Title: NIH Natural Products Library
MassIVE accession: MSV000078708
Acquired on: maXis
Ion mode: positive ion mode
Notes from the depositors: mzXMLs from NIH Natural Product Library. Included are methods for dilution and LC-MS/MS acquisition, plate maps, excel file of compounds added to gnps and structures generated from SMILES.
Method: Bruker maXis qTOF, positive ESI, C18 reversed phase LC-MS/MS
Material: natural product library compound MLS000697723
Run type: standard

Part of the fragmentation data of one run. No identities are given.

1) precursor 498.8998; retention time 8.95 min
116.0480, 26 | 118.0658, 28 |
125.0454, 30 | 129.9921, 30 |
132.9268, 23 | 143.9332, 32 |
158.9642, 100 | 159.9759, 32 |
162.9374, 30 | 184.8877, 54 |
226.9467, 72 | 275.1727, 37 |
375.9458, 25 | 455.3379, 25 |
495.3379, 23 | 496.3262, 34 |
496.4460, 25 | 496.8274, 29

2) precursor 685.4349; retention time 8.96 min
106.8718, 4 | 129.9834, 3 |
149.0452, 4 | 158.9644, 5 |
207.1329, 3 | 226.9490, 7 |
256.9597, 3 | 258.1479, 4 |
260.9215, 4 | 311.2980, 3 |
312.2978, 4 | 371.1498, 4 |
477.8005, 3 | 664.4228, 4 |
683.4189, 3 | 683.4465, 4 |
683.4592, 5 | 685.4347, 100

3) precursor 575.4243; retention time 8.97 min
116.0569, 23 | 184.8803, 29 |
198.0426, 23 | 226.9561, 23 |
232.9101, 27 | 282.2876, 27 |
352.2029, 34 | 372.1619, 26 |
393.8806, 31 | 463.2954, 73 |
464.3023, 38 | 476.8786, 25 |
540.3582, 26 | 571.8773, 25 |
572.4438, 29 | 573.3945, 65 |
573.4453, 42 | 575.4215, 100

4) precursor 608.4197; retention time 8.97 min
184.8939, 8 | 197.9774, 13 |
213.1223, 8 | 226.9516, 28 |
240.9604, 12 | 242.9549, 8 |
255.2238, 8 | 282.2744, 8 |
329.3852, 10 | 335.0609, 12 |
387.1745, 8 | 451.2879, 9 |
605.3497, 11 | 605.4306, 13 |
606.3125, 8 | 606.3971, 10 |
606.4337, 12 | 608.4216, 100

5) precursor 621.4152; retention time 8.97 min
125.0969, 14 | 131.8371, 14 |
145.9680, 14 | 158.9308, 14 |
218.2228, 15 | 226.9506, 14 |
242.9566, 15 | 311.2987, 17 |
340.3588, 15 | 359.1848, 13 |
381.7927, 17 | 577.3220, 17 |
579.3318, 18 | 617.4535, 14 |
618.4306, 14 | 619.3921, 20 |
619.4458, 27 | 621.4219, 100

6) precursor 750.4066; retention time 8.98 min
387.2107, 5 | 521.2282, 4 |
631.4307, 8 | 653.3188, 7 |
654.3216, 5 | 655.3179, 6 |
693.3506, 30 | 694.3538, 13 |
695.3511, 14 | 696.3535, 7 |
709.3819, 100 | 710.3853, 49 |
711.3826, 47 | 712.3837, 19 |
713.3910, 5

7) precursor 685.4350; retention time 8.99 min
148.0698, 4 | 158.9636, 4 |
215.1374, 4 | 226.9557, 4 |
240.0872, 4 | 242.9204, 4 |
243.9483, 3 | 272.1832, 4 |
326.0877, 4 | 337.0944, 4 |
362.9237, 4 | 425.9748, 4 |
516.1505, 4 | 609.3928, 4 |
611.3843, 4 | 620.9738, 4 |
683.4502, 4 | 685.4367, 100

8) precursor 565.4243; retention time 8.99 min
158.2062, 8 | 158.9642, 28 |
174.9365, 9 | 206.0769, 11 |
214.9827, 9 | 226.9477, 27 |
227.9638, 8 | 236.9947, 8 |
281.3015, 8 | 282.2744, 8 |
306.2085, 8 | 311.9259, 12 |
328.7131, 8 | 332.3460, 10 |
381.1312, 9 | 563.3755, 67 |
563.4860, 8 | 565.4281, 100

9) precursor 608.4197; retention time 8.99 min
195.0066, 4 | 238.1083, 4 |
265.9608, 5 | 301.0392, 5 |
311.3031, 7 | 333.0903, 4 |
335.0695, 9 | 423.1901, 5 |
534.7368, 4 | 538.4482, 4 |
564.3066, 4 | 565.2742, 6 |
566.2738, 5 | 605.3278, 5 |
605.4227, 7 | 606.3930, 7 |
606.4365, 6 | 608.4185, 100

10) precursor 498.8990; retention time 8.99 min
129.9854, 15 | 158.9640, 100 |
159.9660, 12 | 181.0812, 13 |
184.8908, 11 | 199.0997, 16 |
226.9539, 13 | 227.9484, 14 |
294.9904, 14 | 330.1761, 18 |
366.2878, 14 | 398.1099, 14 |
420.1656, 12 | 454.3068, 14 |
455.3340, 15 | 467.2045, 13 |
496.3177, 18 | 497.3692, 14

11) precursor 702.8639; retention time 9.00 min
122.0949, 12 | 158.9641, 56 |
168.9420, 11 | 226.9537, 100 |
230.9939, 14 | 260.1179, 11 |
295.2332, 12 | 296.9113, 13 |
423.2966, 11 | 430.8689, 11 |
432.7963, 11 | 435.3050, 11 |
438.2982, 14 | 561.3257, 14 |
585.4447, 13 | 595.0721, 13 |
670.8655, 11 | 699.5183, 24

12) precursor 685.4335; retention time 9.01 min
122.1073, 5 | 158.9619, 5 |
184.8963, 4 | 226.9471, 7 |
273.1725, 5 | 283.2611, 5 |
294.9393, 5 | 346.1847, 6 |
372.1815, 5 | 379.7183, 5 |
400.3690, 5 | 438.2502, 6 |
474.3279, 5 | 551.7708, 5 |
623.9932, 5 | 681.1741, 5 |
683.4283, 7 | 685.4330, 100

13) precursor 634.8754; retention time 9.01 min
129.9832, 15 | 156.9819, 19 |
158.9624, 60 | 226.0973, 15 |
226.9513, 100 | 227.9541, 28 |
256.0636, 17 | 262.9021, 20 |
265.9671, 15 | 283.2659, 23 |
294.9427, 19 | 298.9177, 15 |
310.3041, 16 | 311.2914, 27 |
524.8190, 16 | 568.3835, 17 |
631.4432, 16 | 633.1047, 16

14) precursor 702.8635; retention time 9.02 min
122.0992, 8 | 129.9832, 9 |
154.0111, 8 | 158.8252, 7 |
158.9645, 38 | 159.0535, 7 |
212.1816, 8 | 226.9510, 100 |
227.9579, 16 | 267.0849, 7 |
281.0045, 7 | 287.1535, 7 |
298.9211, 7 | 350.1571, 11 |
362.9187, 9 | 397.2329, 7 |
700.4769, 7 | 700.5507, 10

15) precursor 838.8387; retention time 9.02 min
158.9633, 40 | 173.0810, 20 |
208.9872, 11 | 216.9131, 13 |
226.9508, 100 | 282.2738, 11 |
323.1187, 11 | 346.1551, 11 |
362.9286, 28 | 366.9053, 11 |
422.8873, 11 | 429.8451, 13 |
430.9232, 17 | 476.2697, 11 |
718.9017, 12 | 730.4747, 16 |
769.3491, 16 | 834.2142, 15

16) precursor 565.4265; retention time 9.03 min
111.1313, 22 | 130.1671, 18 |
158.9639, 60 | 197.0800, 20 |
212.2164, 19 | 226.9507, 100 |
268.1887, 20 | 282.2765, 42 |
283.2745, 19 | 366.6804, 18 |
388.8716, 21 | 409.3595, 22 |
497.2406, 24 | 532.3509, 18 |
562.3875, 19 | 562.8805, 30 |
563.3789, 92 | 565.4255, 55

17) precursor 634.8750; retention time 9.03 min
122.0963, 20 | 129.9900, 19 |
132.8879, 18 | 158.9645, 54 |
226.9525, 100 | 277.8936, 25 |
282.2838, 18 | 345.2595, 19 |
362.9206, 21 | 420.2515, 18 |
430.3321, 19 | 432.2997, 19 |
481.4220, 20 | 520.6143, 28 |
530.3754, 25 | 566.4236, 19 |
598.8913, 27 | 610.1941, 19

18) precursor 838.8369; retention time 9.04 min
150.8046, 8 | 158.9659, 32 |
173.0856, 17 | 201.9944, 9 |
226.9508, 100 | 235.0867, 10 |
281.9295, 17 | 283.9583, 9 |
294.9314, 10 | 299.3032, 13 |
333.1776, 9 | 362.9209, 23 |
406.2005, 9 | 430.9123, 30 |
431.9254, 11 | 804.4144, 9 |
819.2779, 11 | 835.5197, 10

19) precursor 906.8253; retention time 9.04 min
149.0426, 25 | 159.9686, 23 |
192.1461, 25 | 226.9507, 100 |
255.2298, 30 | 265.9623, 24 |
304.1815, 27 | 332.1176, 24 |
349.1299, 40 | 362.9283, 64 |
430.9182, 58 | 448.8256, 26 |
469.9232, 23 | 498.8925, 35 |
500.7485, 23 | 519.3889, 26 |
608.4402, 29 | 837.4826, 23

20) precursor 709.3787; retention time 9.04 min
107.0724, 10 | 122.0958, 100 |
123.0952, 21 | 124.1103, 11 |
158.9647, 12 | 226.9557, 17 |
238.0684, 10 | 283.2611, 11 |
311.3047, 11 | 374.7008, 11 |
419.2524, 11 | 447.9069, 18 |
474.3156, 14 | 475.3145, 15 |
494.3246, 10 | 552.3226, 12 |
587.4451, 11 | 690.4936, 10

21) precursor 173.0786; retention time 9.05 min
120.8394, 19 | 128.0480, 44 |
129.0726, 42 | 131.0473, 25 |
131.0815, 40 | 143.0655, 48 |
145.0775, 44 | 146.0881, 51 |
147.0906, 48 | 156.0755, 54 |
159.0956, 100 | 160.1020, 83 |
160.1750, 17 | 169.9628, 19 |
170.0978, 42

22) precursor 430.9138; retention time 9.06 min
158.9652, 75 | 184.8917, 28 |
197.0773, 18 | 199.1134, 18 |
203.0477, 17 | 207.0062, 19 |
219.0903, 14 | 219.1257, 21 |
226.9512, 47 | 256.1013, 20 |
309.2806, 19 | 310.2930, 16 |
311.2878, 100 | 311.3738, 23 |
312.3009, 23 | 413.1892, 13 |
429.3250, 27 | 429.4111, 17

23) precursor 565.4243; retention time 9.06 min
120.9858, 9 | 122.0983, 9 |
158.9650, 67 | 162.9398, 11 |
204.9523, 13 | 226.9520, 35 |
227.9590, 12 | 230.9270, 10 |
237.1077, 11 | 333.0680, 10 |
475.2529, 10 | 562.3911, 10 |
562.8665, 19 | 563.0615, 11 |
563.3763, 100 | 563.5150, 13 |
563.8363, 10 | 565.4246, 56

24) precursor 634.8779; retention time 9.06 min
158.9647, 80 | 159.9713, 21 |
163.0770, 19 | 174.0292, 19 |
226.9503, 100 | 243.9347, 20 |
270.9036, 21 | 282.1562, 20 |
283.2505, 22 | 311.2920, 35 |
354.3416, 19 | 371.1716, 18 |
385.0105, 26 | 474.3031, 31 |
474.3335, 22 | 565.4374, 30 |
579.2767, 22 | 601.4144, 18

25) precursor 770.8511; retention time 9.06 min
99.0054, 6 | 106.0992, 6 |
128.9503, 7 | 136.1123, 6 |
157.8356, 8 | 158.9658, 12 |
171.1243, 7 | 184.8905, 6 |
187.1191, 7 | 189.1412, 6 |
189.8379, 6 | 226.9513, 100 |
227.9592, 9 | 243.9436, 7 |
430.9128, 12 | 481.8185, 6 |
523.2825, 7 | 663.0720, 6

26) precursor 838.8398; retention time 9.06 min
129.9920, 10 | 158.9628, 23 |
169.8587, 11 | 198.9505, 8 |
203.2406, 8 | 216.9223, 8 |
226.9520, 100 | 228.9682, 12 |
230.9270, 9 | 284.2640, 10 |
294.9395, 11 | 362.9228, 39 |
416.9685, 10 | 430.9118, 20 |
606.8151, 10 | 649.4180, 9 |
687.8119, 8 | 807.5036, 8

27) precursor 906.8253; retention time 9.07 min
121.0624, 12 | 158.9624, 21 |
216.1951, 12 | 226.9499, 100 |
238.2983, 10 | 243.9417, 12 |
283.2673, 11 | 294.9397, 19 |
362.9261, 46 | 430.9184, 40 |
431.9292, 10 | 498.8954, 10 |
556.8728, 10 | 640.8443, 11 |
650.6562, 11 | 709.8516, 11 |
728.8228, 11 | 742.4370, 11

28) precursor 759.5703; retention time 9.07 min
158.9624, 51 | 173.0730, 44 |
174.9284, 24 | 175.1100, 24 |
226.9535, 33 | 265.9652, 28 |
268.8470, 26 | 329.2541, 26 |
369.2109, 28 | 370.7883, 27 |
423.2018, 45 | 536.3368, 26 |
606.6631, 24 | 661.4842, 25 |
690.5027, 27 | 756.5330, 25 |
757.4673, 25 | 759.5776, 100

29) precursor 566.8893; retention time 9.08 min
99.0429, 17 | 158.9618, 74 |
173.0693, 17 | 176.9980, 18 |
179.1067, 16 | 226.9516, 100 |
227.9357, 18 | 227.9555, 18 |
228.0592, 16 | 342.7223, 15 |
345.2398, 19 | 379.1587, 16 |
397.2394, 16 | 435.8893, 16 |
525.3507, 19 | 563.3715, 29 |
564.3755, 49 | 565.3474, 16

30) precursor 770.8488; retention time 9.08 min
108.0804, 18 | 158.9662, 36 |
174.9386, 10 | 208.9404, 9 |
213.0138, 10 | 226.9521, 100 |
228.2096, 9 | 239.7596, 10 |
283.2668, 10 | 294.9389, 9 |
362.9244, 18 | 371.1634, 10 |
404.9404, 9 | 412.9054, 9 |
421.2462, 10 | 430.9170, 10 |
507.2749, 10 | 724.5562, 10

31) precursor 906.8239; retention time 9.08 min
158.9632, 31 | 216.9270, 15 |
226.9125, 11 | 226.9498, 100 |
244.9277, 12 | 249.9369, 11 |
265.9677, 13 | 268.9673, 15 |
291.9107, 10 | 294.9355, 21 |
297.2774, 14 | 331.1233, 11 |
362.9253, 22 | 430.9132, 31 |
432.9233, 11 | 507.0060, 13 |
571.5128, 12 | 595.8134, 16

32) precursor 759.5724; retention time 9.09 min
119.0559, 28 | 158.9666, 49 |
172.0992, 33 | 173.0719, 33 |
184.0981, 30 | 216.9233, 52 |
226.9459, 100 | 265.9549, 44 |
517.3071, 33 | 535.3287, 34 |
609.4596, 29 | 647.4431, 38 |
648.4588, 48 | 709.3998, 30 |
757.4574, 33 | 757.5408, 35 |
758.0435, 36 | 759.5678, 92

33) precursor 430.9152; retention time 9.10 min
129.9920, 14 | 158.9631, 38 |
160.9212, 7 | 170.1546, 14 |
184.8948, 21 | 203.0761, 16 |
264.1423, 18 | 295.0857, 17 |
298.1055, 19 | 309.2806, 19 |
311.2959, 100 | 312.2932, 29 |
313.2908, 11 | 352.2839, 18 |
362.2455, 16 | 402.4018, 18 |
429.3220, 19

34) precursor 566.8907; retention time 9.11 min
122.0961, 15 | 123.1010, 15 |
158.1609, 21 | 158.9648, 53 |
160.9692, 15 | 161.0121, 14 |
162.9449, 14 | 165.9695, 15 |
183.9580, 14 | 200.1060, 15 |
226.9513, 100 | 275.8662, 16 |
293.8971, 18 | 367.1982, 15 |
492.6612, 14 | 530.8768, 14 |
563.3766, 33 | 564.3721, 31

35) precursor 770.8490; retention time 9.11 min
108.0791, 10 | 108.8621, 12 |
114.0646, 12 | 125.1388, 14 |
158.9637, 35 | 171.9873, 11 |
182.1216, 10 | 184.8905, 9 |
186.1261, 11 | 226.9504, 100 |
227.0208, 12 | 227.9604, 15 |
362.9239, 27 | 386.4569, 10 |
430.9171, 13 | 430.9509, 10 |
566.8935, 10 | 701.5066, 10

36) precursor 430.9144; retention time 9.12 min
110.1035, 19 | 115.0746, 30 |
116.0717, 25 | 125.9352, 16 |
158.8076, 22 | 158.9606, 33 |
160.0969, 27 | 184.8962, 26 |
226.9579, 19 | 256.1017, 19 |
283.2711, 25 | 297.2784, 26 |
311.2971, 100 | 312.2925, 50 |
314.2644, 20 | 387.1503, 17 |
428.3318, 20 | 429.3169, 20

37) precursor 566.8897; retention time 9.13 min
118.0486, 31 | 157.1789, 32 |
158.9621, 35 | 158.9882, 28 |
159.9711, 26 | 161.9912, 31 |
189.1995, 24 | 226.9516, 100 |
366.9243, 29 | 479.2495, 26 |
528.5963, 24 | 563.3798, 96 |
564.3656, 26 | 564.5510, 31 |
564.5834, 28 | 564.8159, 27 |
564.9200, 24 | 565.3881, 25

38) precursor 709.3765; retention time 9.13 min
123.1012, 44 | 144.0766, 54 |
158.9672, 90 | 174.9339, 48 |
184.8854, 49 | 226.9520, 100 |
242.9227, 52 | 255.0771, 48 |
323.1436, 50 | 339.1915, 43 |
365.2448, 48 | 371.1693, 63 |
439.1576, 56 | 474.2995, 46 |
592.5598, 43 | 706.6851, 52 |
707.4531, 51 | 709.3825, 83

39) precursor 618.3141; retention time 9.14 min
95.0824, 17 | 106.9478, 17 |
177.2184, 19 | 191.1544, 19 |
242.9266, 23 | 297.1040, 22 |
298.1025, 18 | 299.0213, 27 |
301.0247, 20 | 315.0574, 100 |
316.0628, 17 | 317.0497, 47 |
319.0279, 21 | 333.0675, 98 |
334.0783, 24 | 335.0627, 29 |
521.2252, 49 | 522.2389, 19

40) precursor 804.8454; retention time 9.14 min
129.9900, 21 | 158.9626, 66 |
175.0787, 33 | 216.9187, 32 |
226.9530, 100 | 242.9235, 23 |
265.9597, 65 | 309.8239, 26 |
313.3159, 29 | 362.9268, 40 |
429.3169, 28 | 437.1965, 27 |
470.3275, 27 | 525.4755, 24 |
560.7789, 36 | 634.8835, 21 |
737.5275, 22 | 802.5381, 24

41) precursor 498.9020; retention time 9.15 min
158.9632, 100 | 175.0549, 29 |
184.8826, 34 | 204.0844, 27 |
224.1304, 36 | 226.9490, 92 |
229.8035, 26 | 252.8820, 26 |
258.9410, 29 | 298.9208, 35 |
324.3323, 37 | 359.2179, 24 |
359.8708, 24 | 387.1814, 30 |
391.2573, 26 | 408.2846, 44 |
410.3302, 24 | 430.1005, 25

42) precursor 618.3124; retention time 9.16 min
158.9655, 100 | 191.1404, 76 |
226.9581, 43 | 231.0513, 44 |
237.1141, 43 | 240.9544, 44 |
277.1175, 42 | 299.0293, 85 |
304.8897, 50 | 315.0575, 73 |
318.0438, 55 | 333.0721, 92 |
334.0726, 93 | 335.0676, 75 |
336.0552, 40 | 521.2214, 67 |
522.2255, 45 | 524.2560, 47

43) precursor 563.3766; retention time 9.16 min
155.0328, 18 | 158.9636, 33 |
167.0457, 19 | 172.9807, 17 |
216.9335, 18 | 226.9512, 25 |
281.2860, 19 | 299.3063, 17 |
310.3178, 33 | 318.1751, 20 |
437.9623, 21 | 451.1896, 20 |
494.2798, 25 | 554.4899, 18 |
561.3652, 27 | 561.4045, 24 |
561.5848, 21 | 563.3806, 100

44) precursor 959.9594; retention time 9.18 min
138.0301, 38 | 158.9635, 100 |
200.9516, 30 | 226.9485, 28 |
253.9749, 29 | 265.9648, 32 |
286.9439, 29 | 321.3068, 38 |
326.8716, 31 | 335.0215, 28 |
349.7706, 29 | 378.8920, 28 |
409.9913, 37 | 429.1555, 31 |
463.8714, 37 | 470.9239, 30 |
493.3639, 30 | 718.8311, 29

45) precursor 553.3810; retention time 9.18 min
96.8957, 75 | 115.9601, 37 |
123.1165, 34 | 148.9330, 52 |
158.9629, 35 | 226.9489, 44 |
252.8501, 40 | 282.1362, 39 |
284.2933, 37 | 298.3447, 62 |
311.2825, 35 | 484.4523, 41 |
528.2753, 61 | 528.9480, 36 |
550.4756, 42 | 550.6295, 54 |
551.3608, 72 | 551.6293, 100

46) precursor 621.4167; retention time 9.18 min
132.9864, 34 | 237.1117, 32 |
238.1079, 25 | 239.1441, 27 |
259.1298, 27 | 299.0217, 25 |
315.0610, 25 | 317.0530, 51 |
318.0826, 24 | 333.0663, 36 |
335.0675, 39 | 341.3572, 27 |
397.0894, 25 | 411.1326, 32 |
445.0673, 25 | 521.2324, 28 |
571.8090, 30 | 621.4221, 100

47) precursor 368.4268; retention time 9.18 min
163.1559, 25 | 180.0486, 27 |
211.2054, 8 | 238.2615, 17 |
309.8304, 18 | 310.3166, 30 |
311.8481, 7 | 324.3252, 24 |
325.3042, 22 | 325.3365, 23 |
350.1839, 15 | 368.4225, 100

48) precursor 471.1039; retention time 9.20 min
116.0544, 94 | 171.9795, 71 |
172.1186, 100 | 180.8668, 58 |
186.8906, 62 | 222.9132, 75 |
236.7463, 10 | 239.1657, 48 |
268.0123, 23 | 268.9189, 90 |
283.2641, 65 | 319.0169, 63 |
469.3445, 38 | 469.4049, 71

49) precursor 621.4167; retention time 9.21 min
158.1109, 35 | 177.1096, 39 |
247.0322, 35 | 268.8993, 35 |
285.7686, 40 | 291.1942, 34 |
317.0489, 43 | 320.8182, 37 |
333.0705, 77 | 335.0725, 67 |
341.3683, 42 | 344.9373, 36 |
380.2027, 43 | 472.9346, 35 |
521.2950, 37 | 542.6493, 53 |
619.4333, 37 | 621.4220, 100

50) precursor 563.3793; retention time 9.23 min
98.9835, 48 | 138.0650, 49 |
140.0907, 46 | 158.9703, 56 |
165.0552, 38 | 196.9873, 43 |
254.8699, 54 | 273.0205, 48 |
282.2630, 37 | 315.0615, 41 |
352.2089, 49 | 384.9048, 44 |
398.8446, 38 | 463.3010, 44 |
519.2514, 47 | 542.6254, 63 |
561.3831, 100 | 563.3763, 93

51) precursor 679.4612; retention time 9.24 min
158.9603, 16 | 226.9157, 19 |
297.2708, 13 | 311.2050, 19 |
330.7760, 23 | 332.7953, 12 |
414.8899, 17 | 420.8708, 14 |
430.7811, 15 | 454.7852, 12 |
537.3713, 15 | 537.4867, 12 |
561.3149, 13 | 676.4844, 15 |
677.3699, 17 | 677.4269, 15 |
677.4926, 22 | 679.4675, 100

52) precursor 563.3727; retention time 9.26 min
194.1180, 47 | 195.1064, 63 |
197.1272, 30 | 221.8507, 73 |
225.1774, 60 | 226.9494, 100 |
281.2945, 54 | 282.2801, 64 |
284.8541, 37 | 314.7512, 54 |
391.4579, 39 | 435.2298, 43 |
536.6664, 67 | 559.7795, 47 |
561.3110, 58 | 561.4019, 30 |
561.7827, 24 | 563.3690, 69

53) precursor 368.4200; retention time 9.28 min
101.9562, 62 | 180.0834, 100 |
295.1373, 64 | 324.3201, 67

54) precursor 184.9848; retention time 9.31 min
98.9609, 48 | 114.9613, 22 |
116.9739, 30 | 118.9625, 50 |
123.9660, 30 | 126.9675, 100 |
128.9570, 40 | 130.0669, 39 |
143.9570, 33 | 169.0866, 20 |
170.0819, 43

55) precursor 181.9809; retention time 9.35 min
97.9626, 43 | 98.9639, 53 |
113.9606, 41 | 115.9666, 33 |
116.9719, 100 | 125.9664, 31 |
126.9602, 38 | 131.0336, 50 |
132.9635, 32 | 142.9655, 45 |
165.0223, 44 | 165.9325, 5 |
170.0899, 56

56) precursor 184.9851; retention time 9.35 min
97.9370, 50 | 97.9714, 46 |
98.9598, 90 | 100.9550, 100 |
101.9462, 47 | 114.9529, 37 |
115.9623, 33 | 116.9698, 97 |
118.9390, 58 | 123.0438, 36 |
125.9619, 43 | 126.9672, 56 |
128.9617, 27 | 130.9482, 34 |
144.0814, 36 | 144.9619, 40 |
169.0713, 35 | 170.0717, 53

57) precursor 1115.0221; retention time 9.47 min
171.9143, 20 | 182.8902, 13 |
186.9260, 19 | 193.9294, 17 |
194.0335, 100 | 195.0369, 20 |
196.0326, 92 | 204.0265, 20 |
242.9201, 13 | 600.1950, 16 |
817.3580, 15 | 820.7472, 19 |
834.0808, 19 | 839.1295, 14 |
862.5720, 11 | 899.4631, 20 |
952.5803, 12 | 1088.3627, 23

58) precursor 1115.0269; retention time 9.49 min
107.1123, 17 | 128.0725, 11 |
131.0379, 12 | 137.9599, 10 |
186.8061, 11 | 192.0152, 12 |
194.0342, 100 | 195.0357, 13 |
196.0322, 42 | 197.0376, 9 |
202.0194, 19 | 211.0259, 14 |
215.0319, 12 | 337.1047, 8 |
651.8597, 8 | 875.4791, 8 |
916.5909, 10 | 1007.4288, 9

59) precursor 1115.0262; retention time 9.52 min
113.0698, 16 | 114.1007, 15 |
150.0426, 17 | 151.0022, 21 |
162.0314, 14 | 179.0163, 20 |
194.0372, 100 | 194.0789, 15 |
195.0346, 27 | 196.0338, 30 |
197.0655, 15 | 370.2019, 10 |
854.4999, 9 | 906.4475, 9 |
909.9263, 19 | 936.4798, 6 |
983.8220, 18 | 1022.9079, 12

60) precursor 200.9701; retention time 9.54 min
100.9297, 32 | 112.9534, 40 |
113.9612, 41 | 115.9799, 53 |
128.9516, 49 | 130.9727, 54 |
131.9737, 100 | 132.8991, 50 |
148.9718, 36 | 156.9641, 25 |
160.8454, 28 | 160.9792, 35 |
173.8953, 37 | 176.9823, 31 |
178.8646, 27 | 179.2268, 29 |
180.9067, 29 | 181.9335, 47

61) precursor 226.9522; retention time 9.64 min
97.9706, 99 | 100.9317, 45 |
102.9496, 63 | 115.0491, 40 |
128.9531, 42 | 129.9560, 47 |
132.9137, 53 | 137.9649, 39 |
138.9650, 54 | 148.9601, 54 |
156.9770, 100 | 162.0117, 59 |
162.8996, 43 | 167.9150, 85 |
168.0482, 40 | 181.9469, 39 |
203.0000, 39 | 218.8729, 43

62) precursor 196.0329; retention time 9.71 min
116.9718, 69 | 138.9601, 30 |
152.0633, 41 | 156.9568, 34 |
174.9680, 100 | 175.0075, 43 |
175.9857, 24

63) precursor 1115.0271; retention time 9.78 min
105.9661, 21 | 166.9789, 17 |
192.0185, 20 | 194.0337, 100 |
195.0370, 17 | 196.0307, 43 |
197.0407, 13 | 489.0809, 13 |
686.4456, 13 | 777.6791, 12 |
785.6698, 19 | 896.1357, 20 |
917.5564, 13 | 922.0051, 14 |
937.4072, 13 | 938.5715, 14 |
949.7018, 13 | 959.5471, 15

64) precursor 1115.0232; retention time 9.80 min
107.9690, 22 | 150.9951, 19 |
183.1331, 32 | 184.9773, 19 |
191.8288, 30 | 192.0163, 23 |
194.0353, 100 | 194.0579, 26 |
195.0495, 31 | 196.0294, 39 |
197.0341, 49 | 204.0332, 26 |
210.8846, 27 | 431.2654, 19 |
601.8837, 24 | 806.8033, 20 |
921.9751, 21 | 938.4742, 22

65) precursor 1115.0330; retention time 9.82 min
150.9927, 14 | 173.9875, 14 |
176.0069, 15 | 178.0221, 15 |
191.8977, 13 | 192.0218, 15 |
194.0353, 100 | 195.0371, 22 |
196.0341, 22 | 197.0373, 19 |
221.9902, 13 | 474.8718, 18 |
754.7613, 19 | 828.6297, 17 |
848.9659, 16 | 872.4504, 15 |
918.6062, 16 | 941.7454, 15

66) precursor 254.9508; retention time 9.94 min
95.0475, 42 | 102.0931, 34 |
132.9012, 31 | 132.9821, 46 |
137.9626, 40 | 138.9204, 34 |
144.8591, 37 | 160.9120, 47 |
177.9135, 34 | 183.8451, 37 |
183.9170, 100 | 185.9198, 39 |
194.9178, 31 | 198.9137, 46 |
198.9224, 33 | 198.9319, 40 |
201.9276, 37 | 208.9370, 37

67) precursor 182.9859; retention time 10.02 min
98.9580, 42 | 101.9462, 73 |
113.9670, 37 | 115.9624, 42 |
117.1593, 13 | 118.9499, 45 |
126.9647, 100 | 128.8329, 12 |
128.9414, 48 | 134.9447, 31
